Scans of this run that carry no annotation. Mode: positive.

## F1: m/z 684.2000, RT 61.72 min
over 40%: 221.084 341.018 355.070 359.029 429.089
10 to 40%: 149.045 225.043 239.095 285.010 299.062

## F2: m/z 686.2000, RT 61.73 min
over 40%: 221.084 341.017 343.016 355.070 357.067 359.028 361.026 429.088 431.087
10 to 40%: 360.028

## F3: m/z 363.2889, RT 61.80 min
over 40%: 247.075 345.274
10 to 40%: 99.088 117.043 149.054 265.226 271.305 307.294 346.258
up to 10%: 303.226

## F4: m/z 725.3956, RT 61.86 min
over 40%: 351.400 707.887 708.523
10 to 40%: 333.409 340.034 364.367 627.676 707.014
up to 10%: 605.689 666.710

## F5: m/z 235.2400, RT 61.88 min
over 40%: 118.123
up to 10%: 132.138 217.196

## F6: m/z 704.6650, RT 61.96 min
over 40%: 184.073
10 to 40%: 185.077
up to 10%: 95.086 97.101 109.101 123.117 125.000 283.264 313.274 407.316

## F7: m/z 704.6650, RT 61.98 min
over 40%: 686.736 687.791
10 to 40%: 184.157 392.441 599.691 628.781 644.707 645.626 646.707
up to 10%: 668.857

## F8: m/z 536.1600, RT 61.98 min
over 40%: 149.045 281.051 299.062 415.037
10 to 40%: 167.055 341.018 344.976 359.029
up to 10%: 221.084 223.063

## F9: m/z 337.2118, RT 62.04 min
over 40%: 277.224 319.263
10 to 40%: 291.237 295.260 301.364 309.257 320.289
up to 10%: 237.229 263.319 293.221

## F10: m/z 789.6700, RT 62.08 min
over 40%: 184.049
10 to 40%: 185.041 604.655 771.826
up to 10%: 186.095 601.696 729.741 730.704 771.008 772.797

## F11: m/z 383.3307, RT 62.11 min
over 40%: 327.118 365.350
10 to 40%: 247.266 322.353 323.286 325.229 328.142 366.355
up to 10%: 253.187 324.290

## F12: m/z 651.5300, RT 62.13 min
over 40%: 261.218 365.400 392.324 393.341 405.434 633.694
10 to 40%: 363.271 364.416 391.308 593.482

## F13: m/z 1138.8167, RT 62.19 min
over 40%: 1121.051
10 to 40%: 1041.278 1122.150
up to 10%: 799.287 854.690 1051.322 1077.393 1095.031 1096.032 1109.489

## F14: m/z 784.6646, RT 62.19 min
over 40%: 184.073
10 to 40%: 146.982 171.101 227.127 483.367 511.398 579.533
up to 10%: 97.101 125.096 601.515

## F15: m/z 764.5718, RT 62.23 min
over 40%: 184.072 465.564 467.484 491.444 579.763 623.719 746.813
10 to 40%: 603.657 704.757 747.833

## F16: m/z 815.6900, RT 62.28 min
over 40%: 183.995
10 to 40%: 797.789
up to 10%: 185.070 186.013 630.628 755.827 757.442

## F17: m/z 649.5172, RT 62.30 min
over 40%: 363.368 391.336
10 to 40%: 259.254
up to 10%: 177.197 261.256 269.329 403.303 405.415 593.556 631.654

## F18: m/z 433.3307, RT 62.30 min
over 40%: 98.984
10 to 40%: 149.023 208.953 210.950
up to 10%: 95.086 109.101 133.086 154.120 320.920 415.088

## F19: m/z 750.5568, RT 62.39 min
over 40%: 626.718
10 to 40%: 184.116 364.386 390.363 663.549 732.733
up to 10%: 387.460 652.771 692.657 733.632

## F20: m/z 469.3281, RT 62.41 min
over 40%: 329.191 451.445
10 to 40%: 409.297 450.709 452.488

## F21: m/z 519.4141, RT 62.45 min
over 40%: 501.561
10 to 40%: 469.537 483.559
up to 10%: 445.523 453.553 459.340 461.400 491.441 502.480 510.796

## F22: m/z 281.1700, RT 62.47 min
over 40%: 206.223 207.129 263.275
10 to 40%: 151.021 205.052
up to 10%: 149.132 150.116 207.755 221.266 264.209

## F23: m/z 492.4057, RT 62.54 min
over 40%: 95.085 97.101 109.101 175.112 193.049 270.243 442.452 474.422 474.467
10 to 40%: 360.693

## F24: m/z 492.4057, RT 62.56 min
over 40%: 447.430
10 to 40%: 474.567
up to 10%: 434.262 443.663 446.184 448.395 457.486 473.926 475.416 484.111

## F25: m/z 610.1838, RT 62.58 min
over 40%: 355.070
10 to 40%: 149.045 221.084 239.095 281.051 283.263 285.010 299.062 400.984
up to 10%: 415.037

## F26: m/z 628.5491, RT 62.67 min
over 40%: 355.316 383.340 411.375 467.485 523.547
10 to 40%: 439.419 495.488 551.567 610.671 611.531

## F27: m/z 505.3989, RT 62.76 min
over 40%: 487.512
10 to 40%: 455.501 469.506 488.351
up to 10%: 333.335 343.395 417.326 447.416 461.501 497.240

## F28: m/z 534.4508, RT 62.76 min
over 40%: 95.085 97.101 109.101 111.117 119.976 149.131 171.116 484.496
10 to 40%: 152.043 183.160

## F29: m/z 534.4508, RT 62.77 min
over 40%: 516.572 517.492
10 to 40%: 447.513 498.582 525.617
up to 10%: 449.182 471.426 475.486 484.685 515.917

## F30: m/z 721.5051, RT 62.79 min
over 40%: 184.024 702.895 703.714 704.669
10 to 40%: 606.777 622.706 623.700 661.038 661.658 663.602

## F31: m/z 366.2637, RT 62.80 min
over 40%: 348.396 349.364
10 to 40%: 279.218 306.266 307.184 309.171
up to 10%: 266.298 278.251 308.196 340.109

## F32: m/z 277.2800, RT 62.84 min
over 40%: 132.138 146.154
up to 10%: 149.023 221.117

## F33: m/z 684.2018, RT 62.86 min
over 40%: 341.018 355.069 359.028
10 to 40%: 149.045 221.084 225.042 239.094 285.009 299.061 429.088

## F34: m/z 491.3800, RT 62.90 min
over 40%: 473.501
10 to 40%: 431.291 433.374 474.487
up to 10%: 403.338 417.357 435.393 441.526 445.483 482.971

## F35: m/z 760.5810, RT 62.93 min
over 40%: 184.050
10 to 40%: 505.227 742.684 743.792
up to 10%: 281.196 282.122 392.484 393.403 431.306 504.325

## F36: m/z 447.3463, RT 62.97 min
over 40%: 141.115 289.084
10 to 40%: 99.103 307.178
up to 10%: 149.018 287.072 429.503 431.148

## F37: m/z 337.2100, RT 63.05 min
over 40%: 277.172 319.250
10 to 40%: 279.200 291.262 295.263 301.244 320.306
up to 10%: 263.216 281.333 309.067

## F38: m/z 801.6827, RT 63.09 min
over 40%: 184.041
10 to 40%: 783.824
up to 10%: 639.835 660.789 727.699 739.739 741.742 743.759 765.896 784.715

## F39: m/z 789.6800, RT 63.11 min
over 40%: 184.021
10 to 40%: 771.658
up to 10%: 184.953 604.674 648.669 729.672 730.887 731.693 747.721 772.658

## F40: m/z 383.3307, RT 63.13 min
over 40%: 327.183 365.363
10 to 40%: 323.277 328.227 366.381
up to 10%: 109.144 309.249 324.308 325.324 347.394

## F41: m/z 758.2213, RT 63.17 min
over 40%: 149.045 221.084 281.051 299.062 341.018 355.070 359.028 415.037
10 to 40%: 225.043 239.095

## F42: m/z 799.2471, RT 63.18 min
over 40%: 780.865 781.860
10 to 40%: 184.108 446.870 626.758 736.895 738.008 739.783 741.617 756.154

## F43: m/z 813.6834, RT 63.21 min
over 40%: 184.081
10 to 40%: 795.832
up to 10%: 185.012 628.774 753.728 754.741 796.865

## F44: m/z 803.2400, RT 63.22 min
over 40%: 184.152 784.833 785.834
10 to 40%: 185.115 491.339 547.633 740.970 743.361 759.482 767.725

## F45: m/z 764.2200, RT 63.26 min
over 40%: 184.073
10 to 40%: 149.045 151.041 283.048 301.059 302.059 303.056 361.026 363.024 419.032

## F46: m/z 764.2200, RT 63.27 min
over 40%: 282.096 283.084 284.084 285.090 433.187 506.203 507.188 508.221 509.207
10 to 40%: 640.748

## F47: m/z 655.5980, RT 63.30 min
over 40%: 597.564 637.663 638.619
10 to 40%: 355.330 356.388 410.420 550.559 568.619 595.491 599.386

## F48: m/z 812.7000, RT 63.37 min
over 40%: 753.755 794.882
10 to 40%: 184.187 208.012 627.739 632.873 671.924 753.042 777.656 795.852

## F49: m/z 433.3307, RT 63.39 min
over 40%: 98.984
10 to 40%: 149.023 210.950
up to 10%: 95.085 107.085 109.102 123.117 169.122 208.953 237.250

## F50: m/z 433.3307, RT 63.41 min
over 40%: 127.118 141.143 275.178 289.155 321.025 322.999 415.425
10 to 40%: 149.127 293.270 416.469

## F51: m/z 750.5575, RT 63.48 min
over 40%: 184.073 626.583
10 to 40%: 185.077 186.077 387.288 579.359
up to 10%: 146.982 209.163 607.402 705.487

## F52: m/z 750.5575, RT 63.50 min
over 40%: 364.391 390.423 626.772 663.703 705.594 732.717 733.719
10 to 40%: 184.127 652.749 692.751

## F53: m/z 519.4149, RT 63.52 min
over 40%: 501.549
10 to 40%: 483.546
up to 10%: 389.324 445.350 459.330 461.442 467.656 491.580 502.452 510.669

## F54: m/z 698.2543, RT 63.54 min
over 40%: 149.045 221.084 225.043 239.095 299.062
10 to 40%: 167.055 281.051 295.103
up to 10%: 207.032 311.295

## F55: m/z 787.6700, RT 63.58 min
over 40%: 184.105 769.808
up to 10%: 185.053 646.802 725.901 727.749 728.779 729.763 751.823 770.844

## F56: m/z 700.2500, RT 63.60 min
over 40%: 149.045 221.084 225.042 239.095
10 to 40%: 222.084 223.080 227.039 281.051 295.103 299.061

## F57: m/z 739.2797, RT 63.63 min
over 40%: 721.916
10 to 40%: 619.675 637.862 679.219 681.718 703.745 720.755
up to 10%: 641.837 693.703 722.812

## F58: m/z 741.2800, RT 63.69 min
over 40%: 467.396 468.394 723.042 723.828
10 to 40%: 439.449 440.455 600.684 681.644 682.684 683.559

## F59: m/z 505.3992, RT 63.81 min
over 40%: 109.101 143.819 215.094 273.272 305.151 310.770 360.095 376.196 455.462 495.326

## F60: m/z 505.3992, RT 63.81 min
over 40%: 487.505
10 to 40%: 469.548 488.479
up to 10%: 281.226 417.280 431.436 445.404 447.461 455.667 496.856

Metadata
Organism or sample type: Mus musculus; MERS coronavirus
MS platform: LTQ Orbitrap Velos
Time: day 7
Dose: 5x10^4 pfu
Method: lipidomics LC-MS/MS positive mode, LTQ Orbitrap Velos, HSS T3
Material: lung
Strain: C57BL/6J-hDPP4
Treatment: icMERS-CoV MA1 infection, 5x10^4 pfu
Study: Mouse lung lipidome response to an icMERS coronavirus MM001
